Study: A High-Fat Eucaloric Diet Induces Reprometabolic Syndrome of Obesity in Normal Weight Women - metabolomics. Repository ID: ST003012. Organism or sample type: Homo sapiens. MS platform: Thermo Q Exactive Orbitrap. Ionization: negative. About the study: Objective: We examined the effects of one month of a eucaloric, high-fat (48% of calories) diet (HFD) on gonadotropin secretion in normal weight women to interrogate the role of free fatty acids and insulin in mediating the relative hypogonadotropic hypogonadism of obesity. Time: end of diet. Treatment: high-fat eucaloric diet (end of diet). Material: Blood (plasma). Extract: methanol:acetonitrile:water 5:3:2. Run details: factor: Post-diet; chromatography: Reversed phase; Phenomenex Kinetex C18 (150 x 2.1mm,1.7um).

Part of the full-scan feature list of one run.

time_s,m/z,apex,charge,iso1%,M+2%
38,163.024,6.8e4,-,-,-
38,296.099,6.5e4,-,-,-
38,344.075,6.3e4,-,-,-
38,342.140,6.2e4,-,-,-
38,186.038,6.2e4,-,-,-
38,395.097,5.6e4,-,-,-
38,253.056,5.4e4,-,-,-
38,200.053,5.4e4,-,-,-
38,144.029,4.9e4,-,-,-
38,283.104,4.3e4,-,-,-
38,207.051,4.2e4,-,-,-
38,168.066,4.2e4,-,-,-
38,461.086,4.1e4,-,-,-
38,287.087,3.1e4,-,-,-
39,125.023,4.4e5,-,-,-
39,175.024,4.4e5,-,-,-
39,95.012,4.0e5,-,-,-
39,223.046,3.1e5,-,-,-
39,213.017,3.0e5,-,-,-
39,193.035,2.8e5,-,-,-
39,99.007,2.7e5,-,-,-
39,237.061,2.3e5,-,-,-
39,141.018,2.1e5,-,-,-
39,222.062,1.8e5,-,-,-
39,299.098,1.6e5,-,-,-
39,357.104,1.5e5,-,-,-
39,99.044,1.1e5,-,-,-
39,254.044,1.1e5,-,-,-
39,226.057,1.1e5,-,-,-
39,271.068,1.0e5,-,-,-
39,107.034,9.4e4,-,-,-
39,147.029,9.1e4,-,-,-
39,261.060,9.0e4,-,-,-
39,218.067,8.9e4,-,-,-
39,97.028,8.5e4,-,-,-
39,307.115,7.1e4,-,-,-
39,158.892,6.8e4,-,-,-
39,316.117,6.3e4,-,-,-
39,355.137,6.0e4,-,-,-
39,424.032,5.4e4,-,-,-
39,275.018,5.1e4,-,-,-
39,434.107,4.9e4,-,-,-
39,282.083,4.7e4,-,-,-
39,182.074,4.0e4,-,-,-
39,116.045,3.9e4,-,-,-
39,81.033,3.7e4,-,-,-
39,255.072,3.3e4,-,-,-
39,182.986,3.2e4,-,-,-
39,92.974,2.8e4,-,-,-
39,282.120,2.3e5,-,-,-
39,178.050,2.0e5,-,-,-
39,151.060,9.0e4,-,-,-
39,157.036,7.0e4,-,-,-
39,321.081,6.0e4,-,-,-
39,227.104,3.5e4,-,-,-
39,217.048,3.3e4,-,-,-
39,340.162,2.2e5,-,-,-
39,306.168,1.6e5,-,-,-
39,381.102,8.4e4,-,-,-
39,417.060,6.5e4,-,-,-
39,242.052,5.0e4,-,-,-
39,296.992,4.2e4,-,-,-
39,341.109,3.8e4,-,-,-
39,399.096,3.4e4,-,-,-
40,206.103,3.7e5,1,12,-
40,188.986,1.3e5,-,-,-
40,291.168,1.3e5,-,-,-
40,366.109,1.2e5,-,-,-
40,176.092,1.1e5,-,-,-
40,196.074,9.7e4,-,-,-
40,232.119,5.0e4,-,-,-
40,258.075,4.6e4,-,-,-
40,222.098,9.4e4,-,-,-
40,199.037,8.5e4,-,-,-
40,151.025,2.8e5,-,-,-
40,93.033,2.7e5,-,-,-
40,157.086,1.8e5,-,-,-
40,79.956,1.3e5,-,-,-
40,134.027,1.3e5,-,-,-
40,137.023,1.1e5,-,-,-
40,140.009,8.7e4,-,-,-
40,144.066,5.8e4,-,-,-
40,157.012,4.3e4,-,-,-
40,141.091,2.9e4,-,-,-
41,279.039,2.7e5,-,-,-
41,328.108,1.9e5,-,-,-
41,143.070,1.3e5,-,-,-
41,171.102,1.2e5,-,-,-
41,159.102,1.1e5,-,-,-
41,245.078,1.0e5,-,-,-
41,334.126,9.9e4,-,-,-
41,267.074,8.4e4,-,-,-
41,145.086,7.6e4,-,-,-
41,169.086,3.9e4,-,-,-
41,155.070,3.8e4,-,-,-
41,463.094,3.7e4,-,-,-
41,130.943,3.7e5,-,-,-
41,100.932,2.8e5,-,-,-
41,346.011,2.6e5,1,10,-
41,283.994,1.8e5,-,-,-
41,304.000,1.7e5,-,-,-
41,201.038,9.0e4,-,-,-
41,313.053,7.2e4,-,-,-
41,121.030,6.2e4,-,-,-
41,156.022,5.4e4,-,-,-
41,205.052,4.9e4,-,-,-
41,93.000,4.7e4,-,-,-
41,237.015,4.6e4,-,-,-
41,488.035,4.4e4,-,-,-
41,277.074,3.3e4,-,-,-
41,176.993,3.2e4,-,-,-
41,221.082,3.2e4,-,-,-
41,509.094,2.9e4,-,-,-
41,205.017,2.8e4,-,-,-
41,245.028,2.7e4,-,-,-
41,215.010,2.2e4,-,-,-
41,153.016,1.7e5,-,-,-
41,321.967,1.2e5,-,-,-
41,241.999,9.6e4,-,-,-
41,283.030,7.1e4,-,-,-
41,171.048,7.0e4,-,-,-
41,141.003,5.0e4,-,-,-
41,161.099,4.8e4,-,-,-
41,178.972,4.6e4,-,-,-
41,131.943,4.4e4,-,-,-
41,287.994,3.7e4,-,-,-
41,171.946,3.5e4,-,-,-
41,261.979,3.4e4,-,-,-
41,441.060,3.3e4,-,-,-
41,139.000,2.9e4,-,-,-
41,153.066,2.8e4,-,-,-
41,183.027,2.7e4,-,-,-
41,236.065,2.5e4,-,-,-
41,81.044,2.2e4,-,-,-
41,122.032,2.0e4,-,-,-
41,141.055,1.8e4,-,-,-
42,142.019,3.4e4,-,-,-
42,152.886,3.0e4,-,-,-
42,134.046,2.9e4,-,-,-
42,101.932,2.4e4,-,-,-
42,143.915,1.9e5,-,-,-
42,381.978,1.8e5,1,15,-
42,160.935,9.7e4,-,-,-
42,285.003,8.8e4,-,-,-
42,331.995,8.0e4,-,-,-
42,187.009,5.2e4,-,-,-
42,212.020,4.9e4,-,-,-
42,160.061,4.6e4,-,-,-
42,154.927,4.5e4,-,-,-
42,159.938,4.2e4,-,-,-
42,323.964,3.3e4,-,-,-
42,133.040,3.0e4,-,-,-
42,138.986,3.0e4,-,-,-
42,135.055,2.8e4,-,-,-
42,342.998,2.8e4,-,-,-
42,109.995,2.7e4,-,-,-
42,125.071,2.6e4,-,-,-
42,99.055,2.5e4,-,-,-
42,144.915,2.5e4,-,-,-
42,252.039,2.5e4,-,-,-
42,198.931,2.2e4,-,-,-
42,351.998,1.9e4,-,-,-
42,176.043,1.2e5,-,-,-
42,150.889,1.0e5,-,-,-
42,403.926,7.8e4,-,-,-
42,118.898,4.6e4,-,-,-
42,197.054,4.6e4,-,-,-
42,92.927,4.4e4,-,-,-
42,196.894,4.1e4,-,-,-
42,129.066,3.8e4,-,-,-
42,325.982,3.8e4,-,-,-
42,159.014,2.6e4,-,-,-
42,98.955,2.2e4,-,-,-
42,174.076,2.1e4,-,-,-
42,183.077,2.0e4,-,-,-
42,138.889,1.9e4,-,-,-
42,144.998,1.9e4,-,-,-
43,108.995,4.0e5,-,-,-
43,85.039,1.8e5,-,-,-
43,118.950,2.3e4,-,-,-
43,148.988,6.6e4,-,-,-
43,186.973,5.1e4,-,-,-
43,74.960,3.8e4,-,-,-
44,198.954,2.9e4,-,-,-
44,403.960,2.2e4,-,-,-
45,134.959,2.8e4,-,-,-
45,192.911,6.5e4,-,-,-
45,316.890,2.7e4,-,-,-
45,236.992,2.5e4,-,-,-
45,222.976,3.0e4,-,-,-
45,461.965,1.9e4,-,-,-
46,76.969,2.5e5,-,-,-
46,195.905,2.1e5,1,7,-
46,96.976,1.4e5,-,-,-
46,152.970,2.9e4,-,-,-
46,133.922,2.7e4,-,-,-
46,168.910,2.7e4,-,-,-
46,200.858,2.4e4,-,-,-
47,180.965,1.9e4,-,-,-
47,132.922,2.3e5,-,-,-
47,210.901,2.0e4,-,-,-
48,168.077,2.0e5,-,-,-
48,130.081,2.5e4,-,-,-
49,170.079,2.7e4,-,-,-
49,130.091,2.1e4,-,-,-
49,130.082,1.9e4,-,-,-
50,226.075,3.9e4,-,-,-
50,174.886,3.4e4,-,-,-
50,99.990,2.8e4,-,-,-
50,208.961,2.3e4,-,-,-
50,80.000,2.0e4,-,-,-
50,214.859,2.1e4,-,-,-
52,239.871,1.9e4,-,-,-
52,174.946,1.3e5,-,-,-
52,238.870,3.5e4,-,-,-
53,118.926,2.5e5,-,-,-
53,212.002,1.2e5,-,-,-
53,294.831,7.3e4,1,28,-
53,130.956,4.0e4,-,-,-
53,174.055,3.1e4,-,-,-
53,174.933,1.8e4,-,-,-
54,216.854,1.9e5,-,-,-
54,217.854,4.7e4,-,-,-
54,214.939,1.9e4,-,-,-
56,116.933,4.3e4,-,-,-
61,99.990,4.1e4,-,-,-
61,271.941,3.6e4,-,-,-
61,127.014,4.6e4,-,-,-
61,196.885,3.8e4,-,-,-
61,236.971,3.5e4,-,-,-
61,153.030,3.1e4,-,-,-
61,149.035,2.3e4,-,-,-
61,191.057,2.1e4,-,-,-
61,127.977,1.8e4,-,-,-
63,131.035,2.1e4,-,-,-
63,236.870,1.9e4,-,-,-
64,196.902,3.7e4,-,-,-
64,107.035,2.7e4,-,-,-
64,154.025,1.8e4,-,-,-
64,240.871,4.5e4,-,-,-
64,220.960,4.3e4,-,-,-
64,170.056,3.4e4,-,-,-
64,156.041,2.9e4,-,-,-
64,121.051,2.3e4,-,-,-
64,156.943,2.3e4,-,-,-
64,136.014,2.2e4,-,-,-
64,180.041,2.0e4,-,-,-
64,221.958,3.6e4,-,-,-
64,107.043,3.5e4,-,-,-
64,177.967,3.4e4,-,-,-
64,310.903,2.8e4,-,-,-
64,66.008,2.8e4,-,-,-
64,132.019,1.8e4,-,-,-
65,95.979,2.2e5,-,-,-
65,129.029,1.0e5,-,-,-
65,232.979,7.6e4,-,-,-
65,104.024,3.6e4,-,-,-
65,96.983,3.4e4,-,-,-
65,122.974,2.9e4,-,-,-
65,234.872,2.8e4,-,-,-
65,114.038,2.4e4,-,-,-
65,84.021,2.2e4,-,-,-
65,208.934,2.1e4,-,-,-
65,159.040,2.1e4,-,-,-
65,122.035,2.4e5,-,-,-
65,111.019,2.0e5,-,-,-
65,156.000,9.3e4,-,-,-
65,158.938,7.7e4,-,-,-
65,93.008,6.5e4,-,-,-
65,117.029,3.9e4,-,-,-
65,126.019,3.6e4,-,-,-
65,234.920,3.4e4,-,-,-
65,168.041,3.2e4,-,-,-
65,146.035,3.1e4,-,-,-
65,144.922,2.9e4,-,-,-
65,114.030,2.7e4,-,-,-
65,113.071,2.4e4,-,-,-
65,204.064,2.4e4,-,-,-
66,118.013,2.8e4,-,-,-
66,142.982,2.3e4,-,-,-
66,115.014,6.0e4,-,-,-
68,232.059,2.4e4,-,-,-
70,165.074,1.1e5,-,-,-
73,147.044,2.9e4,-,-,-
73,260.060,2.0e4,-,-,-
73,275.881,1.8e4,-,-,-
73,174.961,3.0e4,-,-,-
73,94.982,2.4e4,-,-,-
73,242.873,2.0e4,-,-,-
73,144.029,2.0e4,-,-,-
73,93.027,1.8e4,-,-,-
74,112.003,4.3e4,-,-,-
75,100.998,1.9e5,-,-,-
75,94.976,2.3e4,-,-,-
75,232.925,8.0e4,-,-,-
75,257.925,5.5e4,-,-,-
75,243.909,3.8e4,-,-,-
75,94.003,3.2e4,-,-,-
75,237.871,3.2e4,-,-,-
75,109.003,2.4e4,-,-,-
75,76.003,3.9e4,-,-,-
75,292.892,2.0e4,-,-,-
78,85.003,3.5e5,-,-,-
78,174.954,1.5e5,-,-,-
78,90.018,7.6e4,-,-,-
78,116.923,6.7e4,-,-,-
78,97.003,4.5e4,-,-,-
78,90.008,3.6e4,-,-,-
78,210.921,2.7e4,-,-,-
78,139.014,2.6e4,-,-,-
78,130.013,2.2e4,-,-,-
78,80.000,2.0e4,-,-,-
78,118.926,2.7e5,-,-,-
78,154.946,2.5e5,-,-,-
78,173.957,2.0e5,-,-,-
78,96.976,1.4e5,-,-,-
78,141.029,5.7e4,-,-,-
78,124.014,5.3e4,-,-,-
78,116.924,5.1e4,-,-,-
78,169.908,3.6e4,-,-,-
78,141.985,3.4e4,-,-,-
78,197.903,3.3e4,-,-,-
78,155.946,2.8e4,-,-,-
78,211.919,2.5e4,-,-,-
78,160.938,2.2e4,-,-,-
78,161.913,2.0e4,-,-,-
78,87.027,2.0e4,-,-,-
78,116.938,1.8e4,-,-,-
80,88.003,7.1e4,-,-,-
83,116.931,5.4e4,-,-,-
83,106.013,2.8e4,-,-,-
83,99.027,2.7e4,-,-,-
83,157.005,2.2e4,-,-,-
83,219.077,2.0e4,-,-,-
84,272.884,7.9e4,-,-,-
84,254.907,2.4e4,-,-,-
84,256.847,3.4e4,-,-,-
84,314.928,1.9e4,-,-,-
85,116.961,3.1e4,-,-,-
85,200.910,1.9e4,-,-,-
85,100.984,1.6e5,-,-,-
85,194.939,1.4e5,-,-,-
85,156.920,1.1e5,-,-,-
85,138.909,7.3e4,-,-,-
85,152.938,6.3e4,-,-,-
85,178.962,5.6e4,-,-,-
85,122.966,4.6e4,-,-,-
85,234.932,4.1e4,-,-,-
85,166.957,3.9e4,-,-,-
85,174.920,2.6e4,-,-,-
85,154.935,2.6e4,-,-,-
85,234.898,2.1e4,-,-,-
85,136.969,2.0e4,-,-,-
86,162.959,3.0e5,-,-,-
86,184.949,2.6e5,-,-,-
86,156.954,2.0e5,-,-,-
86,228.932,1.8e5,-,-,-
86,188.939,1.2e5,-,-,-
86,240.945,1.2e5,-,-,-
86,204.970,1.2e5,-,-,-
86,254.961,9.7e4,-,-,-
86,198.965,9.6e4,-,-,-
86,178.902,9.1e4,-,-,-
86,200.944,6.4e4,-,-,-
86,222.927,5.6e4,-,-,-
86,270.943,5.6e4,-,-,-
86,294.904,5.5e4,-,-,-
86,262.928,5.2e4,-,-,-
86,244.875,4.7e4,-,-,-
86,180.926,4.3e4,-,-,-
86,182.988,3.7e4,-,-,-
86,164.964,3.5e4,-,-,-
86,220.913,3.4e4,-,-,-
86,276.943,2.9e4,-,-,-
86,268.925,2.8e4,-,-,-
86,164.977,2.5e4,-,-,-
86,300.913,2.2e4,-,-,-
86,272.922,2.2e4,-,-,-
86,164.956,2.1e4,-,-,-
86,182.923,1.9e4,-,-,-
86,310.936,1.9e4,-,-,-
86,176.983,4.5e5,-,-,-
86,190.954,3.1e5,-,-,-
86,256.927,9.9e4,-,-,-
86,206.898,8.7e4,-,-,-
86,230.955,8.0e4,-,-,-
86,150.962,6.0e4,-,-,-
86,168.972,5.0e4,-,-,-
86,163.967,4.9e4,1,20,-
86,144.974,4.4e4,-,-,-
86,224.942,3.4e4,-,-,-
86,246.891,2.9e4,-,-,-
86,322.949,2.5e4,-,-,-
86,177.983,2.4e4,-,-,-
86,330.915,2.3e4,-,-,-
86,308.933,2.2e4,-,-,-
86,230.948,1.8e4,-,-,-
87,152.977,3.2e5,-,-,-
87,324.915,6.7e4,-,-,-
87,296.920,4.1e4,-,-,-
